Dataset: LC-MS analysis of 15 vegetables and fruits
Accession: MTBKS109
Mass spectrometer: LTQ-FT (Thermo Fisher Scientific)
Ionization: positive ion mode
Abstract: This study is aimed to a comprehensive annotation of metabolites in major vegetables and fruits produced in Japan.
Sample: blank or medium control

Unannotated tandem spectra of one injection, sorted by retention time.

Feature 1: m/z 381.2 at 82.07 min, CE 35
363.2 (100), 308.4 (27), 364.3 (5), 340.2 (3), 353.3 (3)

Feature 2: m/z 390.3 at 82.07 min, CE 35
341.3 (100), 359.1 (9), 372.1 (4)

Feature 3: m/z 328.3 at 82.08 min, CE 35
310.2 (100), 282.2 (8), 250.2 (7), 228.0 (4), 311.2 (4), 292.1 (3)

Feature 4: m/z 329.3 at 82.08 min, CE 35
311.2 (100), 252.9 (13), 250.9 (9), 229.0 (8), 175.0 (6), 255.1 (6), 173.0 (5), 288.0 (5), 249.3 (5), 329.0 (5), 301.1 (4), 187.2 (3), 259.2 (3), 227.1 (3), 133.0 (3), 162.0 (3), 131.0 (3)

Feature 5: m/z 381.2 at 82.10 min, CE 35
363.3 (100), 308.4 (30), 364.4 (4), 307.7 (4), 372.0 (4), 335.0 (3)

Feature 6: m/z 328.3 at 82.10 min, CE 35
310.2 (100), 282.3 (10), 249.1 (6), 250.2 (5), 297.2 (5), 228.0 (5), 311.1 (4), 214.2 (4), 128.9 (3)

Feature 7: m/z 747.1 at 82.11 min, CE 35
728.3 (100), 729.9 (78), 736.0 (61), 466.3 (57), 467.1 (33), 588.0 (29), 726.9 (28), 592.7 (28), 308.8 (26), 703.0 (24), 406.6 (23), 459.4 (22), 675.5 (22), 558.5 (22), 571.2 (22), 692.6 (20), 509.5 (20), 619.2 (18), 731.7 (18), 373.2 (17), 530.3 (17), 375.2 (16), 578.4 (14), 637.5 (14), 543.2 (14), 729.2 (14), 433.2 (14), 724.9 (13)

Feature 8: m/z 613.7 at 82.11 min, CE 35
595.5 (100), 306.3 (71), 596.5 (65), 307.4 (59), 454.9 (31), 309.5 (26), 567.5 (23), 308.6 (22), 383.6 (21), 546.0 (20), 525.8 (20), 397.1 (19), 305.2 (18), 265.0 (17), 539.5 (17), 568.6 (16), 557.2 (14), 572.2 (14), 415.2 (14), 380.5 (13), 553.6 (13), 555.6 (12), 365.4 (12), 177.0 (12), 438.3 (12), 291.2 (11), 369.0 (10), 204.9 (10)

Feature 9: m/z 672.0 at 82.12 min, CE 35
640.0 (100), 455.0 (86), 625.4 (83), 559.0 (68), 588.5 (58), 653.1 (56), 363.3 (55), 567.3 (54), 612.2 (54), 630.7 (52), 487.3 (47), 465.3 (45), 583.8 (44), 303.4 (44), 311.2 (44), 663.1 (42), 627.5 (39), 600.7 (37), 352.2 (36), 353.4 (33), 655.0 (33), 371.4 (30), 351.1 (29), 653.8 (28), 307.2 (27), 552.4 (26), 318.6 (25), 626.5 (25)

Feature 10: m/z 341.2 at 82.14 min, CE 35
325.2 (100), 307.3 (9)

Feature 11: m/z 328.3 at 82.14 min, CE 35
310.2 (100), 250.1 (7), 282.3 (7), 228.1 (5), 311.1 (4), 297.1 (4), 129.9 (4), 292.2 (4), 128.9 (3)

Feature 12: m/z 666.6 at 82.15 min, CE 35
609.6 (100), 649.2 (91), 411.4 (77), 553.1 (53), 602.3 (49), 631.2 (44), 648.3 (44), 636.2 (41), 254.8 (41), 291.1 (37), 563.5 (36), 650.7 (31), 477.7 (29), 425.3 (28), 443.0 (27), 612.7 (27), 309.4 (24), 410.5 (24), 607.4 (23), 617.4 (23), 536.3 (22), 267.0 (21), 297.2 (20), 635.2 (20), 294.3 (19), 592.3 (19), 371.3 (18), 656.0 (17)
